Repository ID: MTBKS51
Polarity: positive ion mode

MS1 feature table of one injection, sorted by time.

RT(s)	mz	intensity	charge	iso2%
889	703.505	3.4e1	-	-
889	523.487	3.1e1	-	-
890	438.381	9.6e1	-	-
890	510.476	7.1e1	-	-
890	493.442	6.6e1	-	-
890	450.395	6.1e1	-	-
890	538.507	6.0e1	-	-
890	366.308	5.1e1	-	-
890	596.599	4.7e1	-	-
890	443.327	4.5e1	-	-
890	491.427	4.4e1	-	-
890	533.474	3.9e1	-	-
890	516.438	6.2e1	-	-
890	467.419	5.4e1	-	-
890	527.420	4.8e1	-	-
890	608.588	4.2e1	-	-
891	658.488	8.1e1	1	-
891	496.469	8.0e1	-	-
891	532.464	6.7e1	-	-
891	746.544	5.7e1	-	-
891	512.507	3.5e1	-	-
891	528.403	1.1e2	-	-
891	606.576	5.6e1	-	-
892	396.325	5.7e1	-	-
892	571.462	4.7e1	-	-
892	554.534	4.6e1	-	-
892	660.605	3.9e1	-	-
892	716.525	3.2e1	-	-
892	526.414	9.7e1	-	-
892	519.454	5.1e1	-	-
892	544.458	5.1e1	-	-
892	408.350	4.7e1	-	-
892	439.380	4.2e1	-	-
892	474.395	3.6e1	-	-
892	463.383	3.6e1	-	-
892	475.384	3.2e1	-	-
893	578.538	6.5e1	-	-
893	456.441	6.4e1	-	-
893	485.376	4.7e1	-	-
893	533.467	4.7e1	-	-
893	286.903	4.3e1	-	-
893	483.456	3.9e1	-	-
893	615.460	3.9e1	-	-
893	547.483	3.4e1	-	-
893	271.275	3.3e1	-	-
893	554.420	3.1e1	-	-
893	473.358	3.0e1	-	-
893	182.962	1.1e2	-	-
893	283.278	8.5e1	-	-
893	140.994	8.4e1	-	-
893	560.502	5.1e1	-	-
893	540.528	4.7e1	-	-
893	245.881	4.5e1	-	-
893	499.386	3.8e1	-	-
893	686.504	3.4e1	-	-
894	470.455	6.1e1	-	-
894	527.423	4.8e1	-	-
894	445.314	4.7e1	-	-
894	551.513	3.5e1	-	-
894	747.540	3.2e1	-	-
895	528.410	1.1e2	-	-
895	548.493	6.4e1	-	-
895	598.475	4.6e1	-	-
895	256.910	3.4e1	-	-
895	165.987	3.1e1	-	-
895	538.515	6.2e1	1	-
895	465.403	6.2e1	-	-
895	582.571	3.6e1	-	-
895	501.389	3.2e1	-	-
896	284.908	8.7e1	1	-
896	467.418	6.9e1	-	-
896	516.437	6.3e1	-	-
896	594.577	6.0e1	1	-
896	502.423	6.0e1	-	-
896	453.402	5.9e1	-	-
896	493.435	5.5e1	-	-
896	401.275	4.9e1	-	-
896	560.492	6.3e1	-	-
896	553.535	3.4e1	-	-
897	504.437	9.1e1	-	-
897	507.454	6.3e1	-	-
897	594.568	5.7e1	-	-
897	505.439	5.6e1	-	-
897	158.967	3.3e1	-	-
897	532.464	9.3e1	-	-
897	410.342	8.7e1	-	-
897	556.433	8.1e1	-	-
897	529.410	5.5e1	-	-
897	498.481	5.3e1	-	-
897	484.471	4.7e1	-	-
897	491.418	4.7e1	-	-
897	459.337	3.3e1	-	-
898	452.399	1.2e2	-	-
898	440.420	4.6e1	-	-
898	607.576	3.7e1	-	-
898	518.454	9.3e1	-	-
898	592.553	6.3e1	-	-
898	618.576	4.0e1	-	-
898	448.370	3.4e1	-	-
898	149.026	3.2e1	-	-
899	521.469	6.0e1	-	-
899	608.579	5.8e1	-	-
899	245.881	4.8e1	-	-
899	513.406	4.3e1	-	-
899	421.344	4.1e1	-	-
899	391.276	3.2e1	-	-
899	442.431	5.5e1	-	-
899	602.545	5.2e1	-	-
899	422.358	5.2e1	-	-
899	436.368	5.1e1	-	-
899	703.511	4.1e1	-	-
900	530.449	7.5e1	1	-
900	451.382	4.8e1	-	-
900	426.397	4.3e1	-	-
900	632.596	4.0e1	-	-
900	539.511	3.9e1	-	-
900	585.480	3.6e1	-	-
900	499.394	3.4e1	-	-
900	529.413	8.2e1	-	-
900	495.462	6.1e1	-	-
900	445.310	5.9e1	-	-
900	485.371	5.2e1	-	-
900	379.299	4.5e1	-	-
900	790.549	3.7e1	1	-
901	536.501	8.8e1	-	-
901	424.362	7.3e1	-	-
901	620.583	6.0e1	-	-
901	286.901	4.9e1	-	-
901	526.522	4.8e1	-	-
901	500.402	3.4e1	-	-
901	270.271	3.4e1	-	-
901	453.768	3.3e1	-	-
901	644.474	3.3e1	-	-
901	172.986	3.3e1	-	-
901	571.453	5.9e1	-	-
901	659.503	3.9e1	-	-
901	607.560	3.5e1	-	-
902	468.440	1.3e2	-	-
902	558.479	6.3e1	-	-
902	636.621	4.2e1	-	-
902	411.347	4.1e1	-	-
902	623.617	4.0e1	-	-
902	591.546	3.8e1	-	-
902	1241.494	3.7e1	-	-
902	486.387	3.7e1	-	-
902	518.453	1.1e2	-	-
902	566.535	9.9e1	-	-
902	544.468	7.7e1	-	-
902	540.429	6.5e1	-	-
902	245.876	5.0e1	-	-
902	541.430	4.3e1	-	-
903	493.446	8.1e1	-	-
903	456.437	7.9e1	-	-
903	529.421	5.8e1	-	-
903	454.356	5.6e1	-	-
903	453.399	5.5e1	-	-
903	602.533	4.7e1	-	-
903	643.237	4.7e1	-	-
903	646.602	4.4e1	-	-
903	623.513	3.3e1	-	-
903	664.650	3.1e1	-	-
903	528.402	1.3e2	-	-
903	434.362	3.3e1	-	-
903	635.607	3.1e1	-	-
904	610.610	5.7e1	-	-
904	423.333	4.7e1	-	-
904	149.950	3.7e1	-	-
904	241.881	3.1e1	-	-
904	466.425	1.3e2	-	-
904	512.505	6.2e1	-	-
904	616.447	4.0e1	-	-
904	1241.474	3.6e1	1	-
904	283.275	3.6e1	-	-
904	457.339	3.1e1	-	-
905	562.509	8.7e1	-	-
905	563.516	5.4e1	-	-
905	593.560	4.3e1	-	-
905	441.342	4.2e1	-	-
905	270.276	3.6e1	-	-
905	445.316	6.9e1	-	-
905	396.322	6.7e1	-	-
905	366.314	6.3e1	-	-
905	422.360	6.1e1	-	-
905	511.487	4.8e1	-	-
905	313.253	4.6e1	-	-
905	477.409	4.5e1	-	-
906	469.442	8.1e1	-	-
906	620.581	7.4e1	-	-
906	502.418	6.3e1	-	-
906	483.455	5.9e1	-	-
906	514.425	5.6e1	-	-
906	677.168	5.5e1	-	-
906	716.532	4.9e1	-	-
906	156.990	4.2e1	-	-
906	428.410	3.9e1	-	-
906	471.457	3.9e1	-	-
906	684.606	3.2e1	-	-
906	431.323	3.2e1	-	-
906	451.380	4.6e1	-	-
906	486.377	3.6e1	-	-
907	115.966	7.1e1	-	-
907	498.382	6.9e1	-	-
907	453.409	5.9e1	-	-
907	488.397	5.7e1	-	-
907	436.377	5.1e1	-	-
907	146.981	5.0e1	-	-
907	256.911	4.9e1	-	-
907	656.581	3.9e1	-	-
907	463.390	3.9e1	-	-
907	553.420	3.3e1	-	-
907	504.439	1.1e2	-	-
907	594.570	8.3e1	-	-
907	574.507	7.6e1	-	-
907	479.422	7.1e1	-	-
907	632.587	6.6e1	-	-
907	540.536	6.3e1	-	-
907	678.200	5.9e1	-	-
907	462.394	5.5e1	-	-
907	101.010	5.0e1	-	-
907	660.620	3.9e1	-	-
908	470.455	9.6e1	-	-
908	456.436	7.8e1	-	-
908	442.423	5.5e1	-	-
908	286.903	5.3e1	-	-
908	553.537	4.8e1	-	-
908	391.279	4.6e1	-	-
908	619.566	3.9e1	-	-
908	581.563	3.8e1	-	-
908	678.640	3.7e1	-	-
908	629.554	3.3e1	-	-
908	481.439	8.2e1	-	-
908	533.469	6.4e1	-	-
908	602.540	6.3e1	1	-
908	596.589	5.7e1	-	-
908	577.523	4.8e1	-	-
908	643.225	4.2e1	-	-
908	291.245	3.8e1	-	-
909	438.383	9.6e1	-	-
909	245.879	7.7e1	-	-
909	573.463	7.2e1	-	-
909	547.478	6.5e1	-	-
909	165.989	6.5e1	-	-
909	543.442	6.0e1	-	-
909	527.416	5.6e1	-	-
909	501.397	5.4e1	-	-
909	141.957	5.2e1	-	-
909	487.360	5.2e1	-	-
909	110.018	4.8e1	-	-
909	646.611	4.2e1	-	-
909	619.413	3.4e1	-	-
909	472.464	3.4e1	-	-
909	751.507	3.2e1	-	-
909	566.542	8.7e1	-	-
909	606.574	8.0e1	-	-
909	465.398	5.8e1	-	-
909	451.384	5.1e1	-	-
909	790.550	4.6e1	-	-
909	256.913	4.3e1	-	-
909	302.891	3.8e1	-	-
910	562.519	9.3e1	-	-
910	481.445	8.3e1	-	-
910	502.420	7.1e1	-	-
910	525.495	5.9e1	-	-
910	423.335	5.4e1	-	-
910	380.325	5.2e1	-	-
910	313.899	4.2e1	-	-
910	149.025	4.0e1	-	-
910	526.418	1.3e2	-	-
910	441.371	7.0e1	-	-
910	443.326	5.0e1	-	-
910	500.402	3.7e1	-	-
910	447.353	3.5e1	-	-
911	478.426	1.2e2	-	-
911	580.554	8.6e1	-	-
911	483.455	7.8e1	-	-
911	598.485	7.2e1	-	-
911	563.515	6.8e1	-	-
911	644.581	5.5e1	-	-
911	716.525	5.2e1	-	-
911	256.907	4.7e1	-	-
911	664.639	4.2e1	-	-
911	117.962	3.7e1	-	-
911	569.568	3.3e1	-	-
911	523.478	8.8e1	-	-
911	622.604	7.0e1	-	-
911	571.462	6.1e1	-	-
911	646.598	5.6e1	-	-
911	489.396	5.0e1	-	-
911	499.388	4.6e1	-	-
911	597.467	3.9e1	-	-
911	804.556	3.5e1	-	-
911	427.375	3.3e1	-	-
911	458.456	3.2e1	-	-
912	440.349	1.3e2	-	-
912	516.438	8.3e1	-	-
912	594.574	8.0e1	-	-
912	547.487	7.7e1	-	-
912	456.443	7.2e1	-	-
912	634.596	7.1e1	-	-
912	636.608	6.1e1	1	-
912	156.992	5.1e1	-	-
912	499.483	4.6e1	-	-
912	407.327	3.7e1	-	-
912	270.276	3.3e1	-	-
912	377.311	3.1e1	-	-
912	113.966	3.1e1	-	-
912	438.374	9.0e1	-	-
912	467.427	6.1e1	-	-
912	553.524	5.5e1	-	-
912	449.365	4.9e1	-	-
912	513.387	4.6e1	-	-
913	604.553	8.6e1	-	-
913	505.430	7.5e1	-	-
913	491.417	6.1e1	-	-
913	101.508	6.0e1	-	-
913	610.600	5.8e1	-	-
913	648.617	5.8e1	-	-
913	426.395	5.3e1	-	-
913	442.428	5.1e1	-	-
913	421.336	4.2e1	-	-
913	489.323	3.6e1	-	-
913	498.387	9.0e1	-	-
913	702.516	8.5e1	1	-
913	493.444	7.9e1	-	-
913	608.593	7.4e1	-	-
913	512.398	7.3e1	-	-
913	669.266	5.6e1	-	-
913	575.513	5.5e1	-	-
913	612.526	5.2e1	-	-
913	656.569	5.0e1	-	-
913	555.437	4.9e1	-	-
913	503.410	4.7e1	-	-
913	663.620	4.5e1	-	-
913	381.196	3.2e1	-	-
914	582.572	6.6e1	-	-
914	581.563	5.7e1	-	-
914	485.476	5.0e1	-	-
914	633.581	4.1e1	-	-
914	747.533	3.7e1	-	-
914	551.511	7.6e1	-	-
914	540.528	7.2e1	-	-
914	401.275	6.5e1	-	-
914	531.451	5.6e1	-	-
914	662.628	5.5e1	-	-
914	635.611	5.4e1	-	-
914	617.567	4.0e1	-	-
914	461.377	3.9e1	-	-
914	349.279	3.4e1	-	-
915	495.453	9.5e1	-	-
915	424.357	8.8e1	-	-
915	456.438	7.3e1	-	-
915	423.342	6.7e1	-	-
915	485.376	5.9e1	-	-
915	488.408	5.6e1	-	-
915	669.275	5.6e1	-	-
915	462.380	5.5e1	-	-
915	591.544	5.5e1	-	-
915	256.912	5.1e1	-	-
915	684.561	4.6e1	-	-
915	243.882	1.3e2	1	45
915	100.013	8.2e1	-	-
915	145.956	8.0e1	-	-
915	481.437	7.7e1	-	-
915	554.546	7.6e1	-	-
915	716.518	7.1e1	-	-
915	517.439	6.0e1	-	-
915	624.611	5.3e1	-	-
916	112.518	1.3e2	-	-
916	523.489	9.5e1	-	-
916	115.966	7.9e1	-	-
916	622.596	7.7e1	-	-
916	453.392	6.4e1	-	-
916	577.524	6.0e1	-	-
916	605.552	5.4e1	-	-
916	286.908	4.7e1	-	-
916	690.644	3.5e1	-	-
916	282.215	3.3e1	-	-
916	504.434	1.2e2	-	-
916	165.990	5.9e1	-	-
916	443.329	5.2e1	-	-
916	453.770	4.8e1	-	-
916	603.541	4.4e1	-	-
916	138.979	3.5e1	-	-
917	580.552	1.2e2	-	-
917	410.339	1.0e2	-	-
917	465.392	6.7e1	-	-
917	539.515	6.3e1	-	-
917	672.497	5.8e1	-	-
917	439.383	5.6e1	-	-
917	111.279	5.6e1	-	-
917	141.959	5.5e1	-	-
917	380.325	4.8e1	-	-
917	511.369	3.1e1	-	-
917	537.142	3.1e1	-	-
917	512.496	1.1e2	-	-
917	594.263	9.3e1	-	-
917	424.361	8.3e1	-	-
917	618.580	7.3e1	-	-
917	607.568	6.4e1	-	-
917	486.392	4.2e1	-	-
